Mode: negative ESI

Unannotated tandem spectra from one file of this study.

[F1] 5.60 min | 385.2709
strong (>30%): 385.2709

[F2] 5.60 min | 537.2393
strong (>30%): 385.2709
medium (5-30%): 386.2742 500.3343 501.3376 537.2394

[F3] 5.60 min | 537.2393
strong (>30%): 116.0506 537.2407

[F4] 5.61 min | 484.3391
strong (>30%): 484.3394

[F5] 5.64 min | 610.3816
strong (>30%): 566.3563 610.3840

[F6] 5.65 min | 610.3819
strong (>30%): 610.3820

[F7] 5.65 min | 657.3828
strong (>30%): 61.9881 657.3835
weak (<5%): 594.3870

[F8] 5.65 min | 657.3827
strong (>30%): 61.9880
medium (5-30%): 657.3832

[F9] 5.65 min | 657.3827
strong (>30%): 61.9881 657.3832
weak (<5%): 594.3873

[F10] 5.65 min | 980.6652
strong (>30%): 116.0718 129.1035 385.2714

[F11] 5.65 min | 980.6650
strong (>30%): 980.6645

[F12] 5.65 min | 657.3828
strong (>30%): 61.9881
medium (5-30%): 657.3832

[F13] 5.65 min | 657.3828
strong (>30%): 61.9880
medium (5-30%): 657.3835
weak (<5%): 594.3875

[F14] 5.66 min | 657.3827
strong (>30%): 61.9881

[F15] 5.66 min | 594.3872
strong (>30%): 594.3872

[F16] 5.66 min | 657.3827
strong (>30%): 61.9881 657.3839
weak (<5%): 594.3878

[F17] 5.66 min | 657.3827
strong (>30%): 61.9881 657.3835
weak (<5%): 594.3875

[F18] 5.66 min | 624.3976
strong (>30%): 624.3976

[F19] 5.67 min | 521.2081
strong (>30%): 521.2084
weak (<5%): 116.0505

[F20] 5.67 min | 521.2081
strong (>30%): 521.2053
medium (5-30%): 477.2192

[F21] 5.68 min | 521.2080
strong (>30%): 477.2193 521.2043

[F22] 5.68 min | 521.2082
strong (>30%): 521.2083

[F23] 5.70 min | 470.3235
strong (>30%): 342.2226 470.3281
medium (5-30%): 130.0875 193.1348 194.1382 210.1615 214.1564 228.1719 229.1750 300.1567 314.1723 327.2039 328.2071 341.2194
weak (<5%): 201.1246 211.1646 268.1861 324.2119

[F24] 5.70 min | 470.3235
strong (>30%): 359.2802 470.3235
medium (5-30%): 360.2837

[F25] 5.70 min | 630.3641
strong (>30%): 594.3875 630.3655

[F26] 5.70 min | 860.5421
strong (>30%): 96.9601 265.1481

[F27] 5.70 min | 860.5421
strong (>30%): 96.9601 265.1481

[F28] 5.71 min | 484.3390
strong (>30%): 484.3391

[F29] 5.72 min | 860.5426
strong (>30%): 96.9603 265.1482

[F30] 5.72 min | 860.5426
strong (>30%): 96.9602 265.1482

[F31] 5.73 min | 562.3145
strong (>30%): 562.3149

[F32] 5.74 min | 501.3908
strong (>30%): 501.3907

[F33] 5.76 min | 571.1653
strong (>30%): 78.9589 149.0006 571.1661
medium (5-30%): 555.1342

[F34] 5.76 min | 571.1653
strong (>30%): 78.9589 149.0010 571.1660

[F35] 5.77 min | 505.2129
strong (>30%): 435.1716 505.2131

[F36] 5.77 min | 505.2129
strong (>30%): 435.1714

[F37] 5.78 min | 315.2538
strong (>30%): 315.2544
weak (<5%): 297.2436

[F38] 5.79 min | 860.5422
strong (>30%): 265.1481
medium (5-30%): 96.9601 860.5439

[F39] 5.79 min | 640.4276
strong (>30%): 594.3878 640.4303
medium (5-30%): 327.2035
weak (<5%): 341.2193 469.3399

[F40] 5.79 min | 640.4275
strong (>30%): 359.2804 640.4276
medium (5-30%): 360.2838

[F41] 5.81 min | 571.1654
strong (>30%): 571.1655

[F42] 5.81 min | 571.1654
strong (>30%): 571.1661
medium (5-30%): 78.9590
weak (<5%): 149.0010

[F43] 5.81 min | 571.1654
strong (>30%): 571.1660

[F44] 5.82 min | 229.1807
strong (>30%): 229.1807

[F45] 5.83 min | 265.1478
strong (>30%): 96.9601 265.1480

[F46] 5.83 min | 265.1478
strong (>30%): 96.9601 265.1481

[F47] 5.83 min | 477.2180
strong (>30%): 477.2185
medium (5-30%): 116.0506

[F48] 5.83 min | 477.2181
strong (>30%): 477.2182

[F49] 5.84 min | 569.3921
strong (>30%): 293.2122 569.3922
medium (5-30%): 294.2153

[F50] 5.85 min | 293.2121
strong (>30%): 293.2122

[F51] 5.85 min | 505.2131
strong (>30%): 505.2134
medium (5-30%): 477.2184
